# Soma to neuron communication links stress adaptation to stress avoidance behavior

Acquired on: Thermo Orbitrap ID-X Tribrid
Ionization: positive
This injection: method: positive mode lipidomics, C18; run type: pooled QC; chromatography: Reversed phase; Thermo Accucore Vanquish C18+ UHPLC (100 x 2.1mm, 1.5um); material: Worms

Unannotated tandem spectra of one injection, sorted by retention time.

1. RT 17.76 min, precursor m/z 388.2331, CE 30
59.0605 17
62.3420 15
88.1117 100
193.2453 13

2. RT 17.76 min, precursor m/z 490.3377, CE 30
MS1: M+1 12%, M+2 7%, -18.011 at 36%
88.1120 100
117.9766 20
188.0547 23
487.4240 23

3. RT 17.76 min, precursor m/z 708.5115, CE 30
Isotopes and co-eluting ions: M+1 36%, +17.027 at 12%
102.1275 19
121.9911 13
348.2999 12
439.1990 14
495.2677 100
498.4099 12
551.3297 100
607.3864 64
662.7495 12
663.4561 37

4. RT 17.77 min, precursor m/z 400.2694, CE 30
67.0964 44
88.1122 100
102.1277 74
305.3162 47

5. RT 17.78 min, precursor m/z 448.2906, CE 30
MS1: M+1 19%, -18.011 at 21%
58.3196 13
88.1118 100
92.2617 13
99.2716 12
112.9932 11
177.7191 11

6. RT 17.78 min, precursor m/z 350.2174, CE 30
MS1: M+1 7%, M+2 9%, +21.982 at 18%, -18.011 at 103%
58.6654 100
70.2212 97
73.8312 96
87.8996 89
100.6909 87
149.9148 98

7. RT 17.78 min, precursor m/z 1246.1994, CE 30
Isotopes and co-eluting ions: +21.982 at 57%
238.2547 9
250.2529 100
268.2651 9
590.5910 16
620.5963 7
1067.6644 7

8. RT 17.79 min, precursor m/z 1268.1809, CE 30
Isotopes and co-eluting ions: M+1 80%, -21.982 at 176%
630.5788 100
631.5830 10
660.5902 76
661.6013 10

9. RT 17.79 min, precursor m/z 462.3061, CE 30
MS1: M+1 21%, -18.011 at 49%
59.0606 33
88.1120 100
102.1274 62
128.1095 33

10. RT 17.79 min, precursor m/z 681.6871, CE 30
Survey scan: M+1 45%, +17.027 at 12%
74.0962 100
95.0860 18
98.1104 13
250.2552 31
381.3002 48
382.3030 59

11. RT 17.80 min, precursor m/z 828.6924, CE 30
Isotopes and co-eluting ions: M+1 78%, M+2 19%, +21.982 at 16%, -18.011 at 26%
131.1032 21
184.0738 82
238.2527 37
250.2538 100
394.0739 20
552.3427 21
562.9801 22
574.9434 22
756.1188 24
805.7724 22

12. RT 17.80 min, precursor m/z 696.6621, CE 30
88.1119 100
89.1155 16
128.0493 4
250.2535 5
252.7664 4
284.0802 5
483.0095 4

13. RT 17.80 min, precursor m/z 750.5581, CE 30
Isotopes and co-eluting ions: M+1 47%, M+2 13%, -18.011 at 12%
88.1119 100
250.8964 3
750.5670 6

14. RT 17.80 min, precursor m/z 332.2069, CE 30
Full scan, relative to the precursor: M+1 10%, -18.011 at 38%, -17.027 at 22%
57.2273 49
75.2833 53
88.1118 100
99.2077 49
103.0042 53
165.5470 57
184.4420 50

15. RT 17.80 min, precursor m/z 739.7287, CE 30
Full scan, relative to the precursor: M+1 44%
102.1275 100
136.1064 12
387.7391 14
657.5434 25

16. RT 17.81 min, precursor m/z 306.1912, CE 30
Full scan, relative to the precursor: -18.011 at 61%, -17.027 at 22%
66.8421 69
113.0593 100
131.2967 67
214.3603 70

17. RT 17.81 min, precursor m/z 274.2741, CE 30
77.9703 16
113.0596 20
227.8515 14
239.1292 18
274.2734 100

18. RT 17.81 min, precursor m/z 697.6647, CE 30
88.1118 100
89.1157 15
184.0724 20
250.2537 20
268.2642 17
398.3140 16
417.7158 16
521.7720 24

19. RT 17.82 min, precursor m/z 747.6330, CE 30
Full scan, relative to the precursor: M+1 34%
130.9368 89
145.5499 100
606.5695 81
635.5707 81

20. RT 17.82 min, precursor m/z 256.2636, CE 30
195.9745 16
225.0175 15
256.2625 100

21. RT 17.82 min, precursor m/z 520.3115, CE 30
88.1122 100
99.0792 45
100.1237 41
223.8380 46
388.0017 46
485.6602 46

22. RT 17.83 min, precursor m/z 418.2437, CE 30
59.0602 33
88.1121 100
102.1277 57
210.7871 31

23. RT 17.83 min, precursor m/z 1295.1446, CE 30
352.1384 14
373.9810 14
482.8767 12
657.5418 18
660.5938 100
945.3858 14

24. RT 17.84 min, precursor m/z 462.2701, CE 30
59.0603 29
88.1120 100
102.1276 46
108.8776 21

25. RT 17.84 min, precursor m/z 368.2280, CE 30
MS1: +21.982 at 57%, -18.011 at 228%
113.8118 85
147.4735 100
216.9502 84
271.5057 81

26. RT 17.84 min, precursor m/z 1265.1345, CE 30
239.8515 31
372.6916 29
630.5819 100

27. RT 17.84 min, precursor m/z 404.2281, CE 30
88.1117 100
98.0527 18
147.9505 20
212.8581 17
217.8110 19
358.7307 22

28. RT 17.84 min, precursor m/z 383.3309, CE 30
51.1366 14
51.6501 13
55.8817 14
58.5312 12
62.8377 13
83.2133 15
88.1120 17
90.7215 14
383.3295 100

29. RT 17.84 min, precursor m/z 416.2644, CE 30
88.1120 100
98.5726 22
113.6725 22
119.7214 24
153.9493 21
319.9886 23

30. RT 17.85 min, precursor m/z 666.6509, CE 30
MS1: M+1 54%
88.1121 100
266.9542 62
324.3845 58
332.9601 67
344.3601 73
619.5728 57

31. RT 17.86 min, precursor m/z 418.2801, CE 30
59.0604 36
74.0964 61
88.1120 100
93.9014 32
357.3029 33
396.4141 35
399.3105 39

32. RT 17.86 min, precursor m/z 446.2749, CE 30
59.0606 17
88.1120 100
102.1274 24
443.3382 19

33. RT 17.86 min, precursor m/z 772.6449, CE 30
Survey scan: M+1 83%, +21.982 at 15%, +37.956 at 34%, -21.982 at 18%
97.1006 30
100.9104 30
102.1274 60
130.1422 35
184.0735 100
321.1146 28
321.8734 31

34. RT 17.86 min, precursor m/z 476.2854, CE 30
59.0603 61
88.1120 100
188.0553 41
206.1266 38

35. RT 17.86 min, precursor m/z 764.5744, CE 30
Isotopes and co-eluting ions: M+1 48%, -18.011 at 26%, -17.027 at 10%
102.1275 100
122.6698 5
142.5391 5
173.1120 5
318.7107 5

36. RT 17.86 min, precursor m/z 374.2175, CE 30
69.0112 30
74.0964 52
88.1120 100
102.1273 39
172.1520 35
328.0569 34

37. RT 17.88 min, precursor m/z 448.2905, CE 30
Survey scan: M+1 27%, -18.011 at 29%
59.0604 18
77.1083 12
88.1118 100
112.8146 12
164.4776 12
223.5741 13

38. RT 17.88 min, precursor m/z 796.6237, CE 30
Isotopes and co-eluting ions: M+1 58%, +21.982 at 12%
95.0855 64
109.1010 71
121.1015 46
123.1172 43
135.1170 64
149.1325 35
163.1483 37
184.0744 33
196.0619 100
796.6215 87

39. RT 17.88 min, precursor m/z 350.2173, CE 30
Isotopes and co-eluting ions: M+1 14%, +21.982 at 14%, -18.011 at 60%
65.9063 84
89.4095 95
119.7042 91
144.5608 95
345.1342 100

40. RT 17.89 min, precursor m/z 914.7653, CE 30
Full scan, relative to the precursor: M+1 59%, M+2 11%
118.1772 94
141.6746 94
178.4509 91
245.3774 91
353.1633 99
880.8232 100

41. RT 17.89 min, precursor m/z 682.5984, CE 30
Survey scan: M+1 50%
100.8799 100
143.1816 90
152.9679 90
217.1585 100
228.2474 93
278.9206 92
282.9176 95
392.7229 91
534.2146 97
657.2452 91

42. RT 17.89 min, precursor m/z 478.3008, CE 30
59.0604 6
88.1119 100

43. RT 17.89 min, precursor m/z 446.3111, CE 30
59.0604 29
59.9950 22
88.1120 100
102.1281 36

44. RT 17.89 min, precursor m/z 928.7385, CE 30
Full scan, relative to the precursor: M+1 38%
282.2810 94
309.8216 85
375.9492 98
567.5071 100
729.8135 96

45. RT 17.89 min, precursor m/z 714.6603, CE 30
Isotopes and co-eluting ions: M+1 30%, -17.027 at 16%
77.9599 87
366.9516 91
471.2995 100
490.1858 91

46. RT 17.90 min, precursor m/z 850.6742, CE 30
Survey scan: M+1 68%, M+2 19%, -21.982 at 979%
92.8701 1
184.0732 3
185.0774 1
270.8278 1
423.8765 1
451.3262 1
470.3136 1
832.6535 1
850.6731 100

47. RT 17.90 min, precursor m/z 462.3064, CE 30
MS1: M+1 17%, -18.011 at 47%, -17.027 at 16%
59.0605 39
88.1121 100
102.1275 53
374.6871 32

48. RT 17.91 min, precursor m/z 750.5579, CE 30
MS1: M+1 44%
88.1119 100

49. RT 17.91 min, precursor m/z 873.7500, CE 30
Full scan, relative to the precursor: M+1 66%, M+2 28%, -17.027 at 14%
102.4256 17
238.2545 38
250.2534 100
311.4185 16
630.6201 55

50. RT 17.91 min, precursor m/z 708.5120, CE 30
140.0807 14
146.1779 12
439.2013 19
495.2679 100
551.3301 100
563.9328 13
607.3915 87
663.4603 39

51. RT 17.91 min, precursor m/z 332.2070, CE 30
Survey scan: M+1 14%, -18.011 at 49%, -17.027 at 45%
56.9550 45
75.9466 52
79.6218 40
84.2409 44
88.1122 100
185.2805 43

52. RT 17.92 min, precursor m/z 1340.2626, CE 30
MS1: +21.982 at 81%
751.8302 76
756.5115 96
1301.9753 100

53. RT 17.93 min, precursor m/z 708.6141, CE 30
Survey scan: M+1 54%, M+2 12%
163.8727 12
349.8532 12
495.2653 100
496.2726 12
551.3308 76
607.3907 58
608.3949 11
663.4484 26

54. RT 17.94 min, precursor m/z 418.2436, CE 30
74.0965 38
88.1121 100
99.0446 24
102.1277 39

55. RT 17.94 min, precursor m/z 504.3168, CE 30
88.1119 100
102.1274 33
350.4162 27
427.0421 20

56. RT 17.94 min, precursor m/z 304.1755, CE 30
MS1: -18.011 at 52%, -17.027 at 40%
54.2375 86
60.7661 92
74.5036 85
77.3648 98
135.1556 88
282.8246 100

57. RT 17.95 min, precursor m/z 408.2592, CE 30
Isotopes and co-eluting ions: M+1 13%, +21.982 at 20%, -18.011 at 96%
88.1122 100
89.0599 74
97.0651 67
99.0437 73

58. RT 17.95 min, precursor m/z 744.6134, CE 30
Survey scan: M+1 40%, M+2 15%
79.9657 29
85.0650 52
95.0853 36
109.1009 50
184.0741 44
256.8934 33
339.2931 54
423.3464 100
445.3295 61
625.5186 55

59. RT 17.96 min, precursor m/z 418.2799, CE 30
59.0604 74
74.0964 40
88.1121 100
102.1279 40
153.9518 26
186.7876 29
200.0715 29
204.0817 26
259.1700 31

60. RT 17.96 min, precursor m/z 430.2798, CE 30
59.0602 24
88.1119 100
102.1279 25
382.4044 19

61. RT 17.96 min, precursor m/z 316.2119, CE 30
56.9390 76
149.9927 96
154.9101 81
311.7183 89
316.2155 100

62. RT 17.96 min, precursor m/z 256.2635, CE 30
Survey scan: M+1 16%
78.0274 10
140.8367 11
194.0101 16
203.9568 12
256.2639 100

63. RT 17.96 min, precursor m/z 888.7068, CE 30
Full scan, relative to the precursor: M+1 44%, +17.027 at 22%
122.4517 90
123.2740 88
124.4864 100
170.6485 92
196.8790 86

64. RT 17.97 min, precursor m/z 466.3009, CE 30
68.9762 88
92.9090 83
226.0445 81
293.6986 100

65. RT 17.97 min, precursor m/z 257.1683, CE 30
113.0594 15
129.8483 17
196.9875 17
257.1672 100

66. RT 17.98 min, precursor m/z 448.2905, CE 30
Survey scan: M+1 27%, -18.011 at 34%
59.0605 20
88.1121 100
91.4396 9
153.2912 8
202.1865 8
260.5498 7
337.4919 8

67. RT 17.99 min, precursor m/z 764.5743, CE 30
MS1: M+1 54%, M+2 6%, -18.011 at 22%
102.1276 100
278.1381 4
388.3725 5
392.0889 3
411.3884 5
487.8777 4

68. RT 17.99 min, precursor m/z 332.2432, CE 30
88.1121 100
139.1769 52
169.0865 95
326.2683 57

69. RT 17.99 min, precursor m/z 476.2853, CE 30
59.0602 33
74.0963 31
83.9891 26
87.0391 26
88.1119 100
98.9732 27
102.1280 39
136.1530 26

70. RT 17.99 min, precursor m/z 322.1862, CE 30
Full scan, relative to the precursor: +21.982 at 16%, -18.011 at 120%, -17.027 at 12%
93.7009 100
139.4742 96
159.1399 86
272.6085 92

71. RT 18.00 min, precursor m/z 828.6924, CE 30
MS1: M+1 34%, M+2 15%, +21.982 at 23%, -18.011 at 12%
184.0736 64
238.2538 23
250.2534 100
442.0559 13
473.0845 15
541.4349 15

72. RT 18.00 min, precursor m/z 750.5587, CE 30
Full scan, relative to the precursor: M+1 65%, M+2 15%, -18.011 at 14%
88.1119 100

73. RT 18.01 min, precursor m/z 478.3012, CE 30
88.1119 100

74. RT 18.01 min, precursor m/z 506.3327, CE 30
59.0603 21
76.8319 16
88.1120 100
130.1772 15
183.7968 16
325.6199 17

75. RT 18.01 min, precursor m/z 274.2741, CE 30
83.6280 12
101.0601 15
101.3381 14
186.6969 14
239.1299 21
274.2740 100

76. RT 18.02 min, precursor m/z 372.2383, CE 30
75.4460 23
88.1120 100
102.1277 22
140.7705 23
226.6292 22

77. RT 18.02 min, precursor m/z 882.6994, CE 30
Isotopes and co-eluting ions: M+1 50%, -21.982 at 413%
98.0784 6
184.0735 6
360.4418 1
882.6991 100

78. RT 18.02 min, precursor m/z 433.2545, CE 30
59.0605 100
59.0645 24
88.1118 64
268.2621 22

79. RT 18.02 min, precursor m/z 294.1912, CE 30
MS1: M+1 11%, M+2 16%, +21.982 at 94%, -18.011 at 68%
50.7878 65
51.6779 71
57.8823 77
96.9019 67
107.4555 77
113.6969 73
158.4488 100
192.6769 80

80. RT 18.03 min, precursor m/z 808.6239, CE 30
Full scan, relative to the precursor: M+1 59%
210.0762 3
232.0970 3
250.1069 4
264.1230 10
436.2846 2
504.3488 2
758.5873 10
776.5969 55
777.6004 8
808.6232 100

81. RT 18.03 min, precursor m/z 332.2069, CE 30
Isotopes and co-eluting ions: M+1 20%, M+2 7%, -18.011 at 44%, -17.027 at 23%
58.3025 58
88.1117 100
181.4249 67
186.3942 58

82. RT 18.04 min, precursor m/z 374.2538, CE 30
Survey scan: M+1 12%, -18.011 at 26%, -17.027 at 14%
59.0604 28
74.0964 45
87.0439 27
88.1119 100
113.0596 29

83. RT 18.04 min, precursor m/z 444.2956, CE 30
59.0604 47
88.1120 100
102.1279 39
308.9395 27

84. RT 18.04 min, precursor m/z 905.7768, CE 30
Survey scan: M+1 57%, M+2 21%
184.0746 54
524.2227 38
536.2291 37
680.6531 100

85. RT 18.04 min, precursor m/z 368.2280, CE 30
56.8593 100
60.6428 88
83.7305 89

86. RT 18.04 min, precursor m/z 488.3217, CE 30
59.4762 17
63.8180 19
64.6391 18
88.1119 100
97.5200 19
102.1282 23
228.3341 19
377.2062 17

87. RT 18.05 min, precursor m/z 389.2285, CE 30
59.0603 100
60.7142 39
85.6458 37
88.1121 71
384.9310 46

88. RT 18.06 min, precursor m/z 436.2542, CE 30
57.0700 7
116.9120 7
149.0231 100
167.0338 22

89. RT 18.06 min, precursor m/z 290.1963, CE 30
73.0672 42
169.0853 100
187.9774 50
227.1299 60
241.1605 42

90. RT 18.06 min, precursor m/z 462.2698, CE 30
52.6437 27
57.5003 31
88.1119 100
102.1273 75
105.7609 33

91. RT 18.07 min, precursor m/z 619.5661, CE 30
71.0853 88
88.1123 69
184.0742 87
232.0028 71
250.2520 100
316.8713 69
337.2765 89
600.1041 66

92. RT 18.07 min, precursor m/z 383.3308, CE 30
64.6108 15
65.6311 16
72.3012 15
84.4043 17
88.1121 33
148.4648 18
372.6180 17
372.6821 16
383.3304 100

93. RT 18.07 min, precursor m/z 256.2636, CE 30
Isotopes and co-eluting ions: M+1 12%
186.1313 12
194.0099 14
206.0906 12
256.2638 100

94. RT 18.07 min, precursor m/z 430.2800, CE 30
61.0504 35
88.1122 100

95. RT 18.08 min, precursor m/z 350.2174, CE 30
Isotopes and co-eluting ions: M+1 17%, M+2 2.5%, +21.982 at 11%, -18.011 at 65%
103.6889 83
132.1460 100
250.1372 80
252.8964 76

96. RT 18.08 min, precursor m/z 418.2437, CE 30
55.1276 30
55.7519 33
64.1874 33
88.1119 100
101.3932 38
121.1023 39
135.4736 31
228.3073 46
361.5525 33

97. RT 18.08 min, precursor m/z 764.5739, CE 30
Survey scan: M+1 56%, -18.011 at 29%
95.5669 5
102.1274 100
343.1954 4
421.3547 5

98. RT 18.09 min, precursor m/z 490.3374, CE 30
59.0603 34
72.1103 20
83.2472 17
88.1119 100
105.6638 19
137.7838 18
184.7653 20
393.7676 21

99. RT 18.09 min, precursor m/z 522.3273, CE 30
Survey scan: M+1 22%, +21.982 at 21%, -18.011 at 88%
84.8333 33
88.1121 100
261.5829 42
380.1853 33
514.0853 38

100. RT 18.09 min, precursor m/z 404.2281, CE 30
88.1117 100
107.0782 18
199.9652 19
352.4219 17
